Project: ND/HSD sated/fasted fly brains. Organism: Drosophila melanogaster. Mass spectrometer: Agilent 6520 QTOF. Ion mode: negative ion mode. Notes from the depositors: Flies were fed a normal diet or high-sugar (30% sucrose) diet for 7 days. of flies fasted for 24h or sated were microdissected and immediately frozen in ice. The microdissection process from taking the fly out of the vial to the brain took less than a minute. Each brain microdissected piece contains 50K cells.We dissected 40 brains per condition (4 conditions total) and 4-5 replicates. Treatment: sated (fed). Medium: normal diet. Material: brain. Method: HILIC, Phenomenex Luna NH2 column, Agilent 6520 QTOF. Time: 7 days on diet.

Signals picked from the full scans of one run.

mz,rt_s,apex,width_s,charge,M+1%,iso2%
602.147,563,1.9e3,22,1,36,-
136.071,563,9.9e2,23,-,-,-
406.141,564,2.2e3,30,-,-,-
203.049,564,1.6e3,6,-,-,-
281.241,564,1.2e3,18,1,26,-
340.219,564,9.2e2,37,-,-,-
300.186,564,7.8e2,15,-,-,-
182.008,565,2.3e3,17,-,-,-
684.231,565,2.0e3,25,-,-,-
278.039,565,1.7e3,30,1,26,-
1003.543,565,1.3e3,8,1,58,-
587.176,565,1.0e3,19,-,-,-
115.066,565,9.2e2,11,-,-,-
1009.549,565,8.5e2,16,1,57,-
116.064,565,8.0e2,9,-,-,-
764.529,565,7.8e2,16,-,-,-
120.042,566,1.0e3,39,-,-,-
230.155,566,9.3e2,6,-,-,-
357.101,566,8.7e2,26,-,-,-
987.569,567,1.7e3,15,1,62,-
771.501,567,1.1e3,13,-,-,-
842.463,567,7.3e2,19,1,49,-
820.449,568,1.8e3,20,1,42,-
263.067,568,1.1e3,28,-,-,-
1023.505,568,8.0e2,15,1,48,-
695.460,569,2.8e3,12,1,43,-
1001.523,569,1.3e3,12,1,49,-
174.017,569,1.1e3,18,-,-,-
279.228,569,9.6e2,30,-,-,-
121.027,569,9.0e2,24,-,-,-
407.153,569,7.2e2,15,-,-,-
985.551,570,2.0e3,14,1,54,-
773.518,570,1.4e3,14,-,-,-
316.115,571,9.3e2,7,-,-,-
134.058,572,1.4e3,15,-,-,-
1005.524,572,1.2e3,11,1,58,-
174.050,572,1.1e3,14,-,-,-
983.536,573,2.1e3,13,1,77,-
999.511,573,1.1e3,15,1,67,-
249.026,573,1.0e3,12,-,-,-
415.223,573,7.3e2,8,-,-,-
208.064,574,1.0e3,15,-,-,-
838.435,574,8.9e2,21,1,48,98
413.209,574,8.1e2,9,-,-,-
1021.494,574,7.4e2,12,-,-,-
997.496,575,7.8e2,12,1,67,-
1003.512,575,7.7e2,10,-,-,-
981.516,576,1.2e3,14,1,54,-
277.215,576,7.2e2,8,-,-,-
818.435,577,2.4e3,19,1,65,-
691.431,577,1.6e3,12,1,52,-
768.482,577,1.1e3,11,-,-,-
735.498,577,1.1e3,13,-,-,-
413.204,577,9.5e2,16,-,-,-
777.452,577,7.6e2,16,-,-,-
816.424,578,1.9e3,14,1,46,-
115.071,578,1.5e3,18,-,-,-
276.052,578,1.2e3,6,-,-,-
193.049,578,1.1e3,8,-,-,-
321.096,578,7.4e2,6,-,-,-
208.067,579,1.3e3,27,-,-,-
174.949,579,1.1e3,19,-,-,-
256.234,579,8.2e2,24,-,-,-
543.253,579,7.2e2,20,1,55,-
734.494,580,2.8e3,12,-,-,-
776.445,580,1.5e3,13,-,-,-
339.032,580,1.0e3,32,-,-,-
263.135,580,9.4e2,17,-,-,-
344.216,580,8.3e2,23,-,-,-
258.917,581,1.5e3,22,-,-,-
355.030,581,1.3e3,22,-,-,-
441.082,581,8.8e2,21,-,-,-
336.896,581,8.5e2,26,-,-,-
794.434,581,7.4e2,7,-,-,-
392.137,582,2.9e3,20,-,-,-
280.023,582,2.2e3,21,-,-,-
291.094,582,1.6e3,13,-,-,-
345.083,582,9.0e2,11,-,-,-
286.906,582,8.5e2,11,-,-,-
315.199,582,8.2e2,12,-,-,-
379.081,583,2.8e3,28,1,21,-
177.036,583,9.0e2,14,-,-,-
233.041,583,8.6e2,13,-,-,-
176.981,583,8.3e2,13,-,-,-
443.062,583,8.2e2,8,1,35,-
730.464,584,2.8e3,12,1,50,-
401.120,584,2.3e3,15,-,-,-
301.164,584,1.7e3,17,-,-,-
258.016,584,8.3e2,19,-,-,-
742.533,584,7.7e2,11,-,-,-
325.016,585,1.4e3,35,-,-,-
326.203,585,9.7e2,5,-,-,-
61.988,585,9.2e2,29,-,-,-
230.153,585,8.9e2,17,-,-,-
300.189,586,1.9e3,18,-,-,-
404.102,586,1.8e3,22,-,-,-
728.448,586,1.3e3,11,1,58,-
121.026,586,1.3e3,46,-,-,-
263.060,586,7.9e2,9,-,-,-
293.171,586,7.7e2,20,-,-,-
249.032,587,2.2e3,22,-,-,-
285.098,587,1.7e3,56,-,-,-
295.998,587,1.5e3,13,-,-,-
1002.923,587,1.4e3,121,-,-,-
274.052,587,1.2e3,31,-,-,-
210.919,587,1.2e3,9,-,-,-
261.055,587,9.9e2,12,-,-,-
131.068,587,9.4e2,8,-,-,-
242.042,588,1.4e3,11,-,-,-
128.031,588,1.2e3,16,-,-,-
728.551,588,9.1e2,12,1,51,-
342.106,588,7.8e2,20,-,-,-
372.224,588,7.2e2,17,-,-,-
323.985,588,7.2e2,25,-,-,-
232.922,589,2.6e3,41,-,-,-
227.195,589,1.8e3,37,-,-,-
247.106,589,1.4e3,20,-,-,-
259.181,589,1.2e3,32,-,-,-
199.167,589,1.1e3,22,-,-,-
406.142,589,1.0e3,6,-,-,-
131.072,590,1.1e3,11,-,-,-
260.006,590,9.3e2,25,-,-,-
327.012,590,7.7e2,15,-,-,-
173.956,591,1.8e3,36,-,-,-
300.192,591,1.4e3,20,-,-,-
503.158,591,1.2e3,53,1,38,-
326.206,591,1.2e3,28,1,33,-
277.078,591,1.1e3,18,-,-,-
286.911,591,9.6e2,26,-,-,-
216.033,591,8.9e2,19,-,-,-
254.001,591,7.9e2,11,-,-,-
345.090,592,1.1e3,19,-,-,-
728.556,592,1.0e3,45,-,-,-
300.111,592,1.0e3,8,-,-,-
217.030,592,7.8e2,28,-,-,-
216.036,592,7.3e2,10,-,-,-
206.008,593,2.0e3,28,-,-,-
199.067,593,2.0e3,19,-,-,-
88.040,593,1.6e3,22,-,-,-
156.947,593,1.1e3,23,-,-,-
148.042,594,1.7e3,29,-,-,-
194.937,594,1.7e3,34,-,-,-
185.053,594,1.5e3,22,-,-,-
283.984,594,9.6e2,14,-,-,-
131.069,594,7.7e2,9,-,-,-
116.961,595,2.4e3,33,-,-,-
215.035,595,1.9e3,27,-,-,-
170.042,595,1.5e3,24,-,-,-
193.053,595,1.4e3,31,-,-,-
345.213,595,1.2e3,33,-,-,-
401.126,596,1.7e3,42,-,-,-
503.163,596,1.2e3,20,-,-,-
540.138,596,9.3e2,25,-,-,-
283.987,596,8.4e2,13,-,-,-
235.179,596,7.9e2,39,-,-,-
134.970,596,7.7e2,15,-,-,-
155.945,597,1.2e3,41,-,-,-
566.157,597,9.4e2,25,-,-,-
233.044,597,8.5e2,34,-,-,-
201.029,597,8.0e2,9,-,-,-
98.952,597,7.6e2,22,-,-,-
430.156,597,7.2e2,12,-,-,-
742.536,599,1.0e3,70,1,44,-
248.043,599,8.1e2,21,-,-,-
262.070,600,1.2e3,14,-,-,-
191.993,600,1.2e3,26,-,-,-
164.069,600,1.0e3,22,-,-,-
132.935,600,9.7e2,27,-,-,-
406.148,600,7.6e2,7,-,-,-
174.953,601,1.5e3,34,-,-,-
330.202,602,1.6e3,28,-,-,-
143.106,602,1.5e3,32,-,-,-
405.105,602,1.1e3,5,-,-,-
177.039,602,9.2e2,26,-,-,-
206.080,603,9.8e2,16,-,-,-
171.139,604,1.3e3,11,-,-,-
343.037,604,1.2e3,15,-,-,-
181.965,605,1.2e3,12,-,-,-
405.099,605,1.0e3,10,-,-,-
349.046,605,9.2e2,17,-,-,-
79.956,606,9.8e2,23,-,-,-
199.168,606,9.5e2,18,-,-,-
235.041,606,7.2e2,11,-,-,-
628.174,607,2.5e3,20,1,33,-
261.122,607,1.5e3,24,-,-,-
262.066,607,8.0e2,15,-,-,-
270.879,607,7.9e2,10,-,-,-
427.250,608,1.3e3,14,-,-,-
375.946,608,1.1e3,15,-,-,-
163.997,609,2.0e3,23,-,-,-
427.255,609,1.3e3,8,-,-,-
208.930,609,1.1e3,16,-,-,-
297.969,609,9.6e2,9,-,-,-
210.918,609,7.7e2,9,-,-,-
241.974,610,1.6e3,13,-,-,-
1000.924,610,1.3e3,81,-,-,-
983.993,610,9.8e2,90,-,-,-
1042.045,610,8.9e2,8,-,-,-
363.091,611,9.0e2,29,-,-,-
156.945,611,8.0e2,20,-,-,-
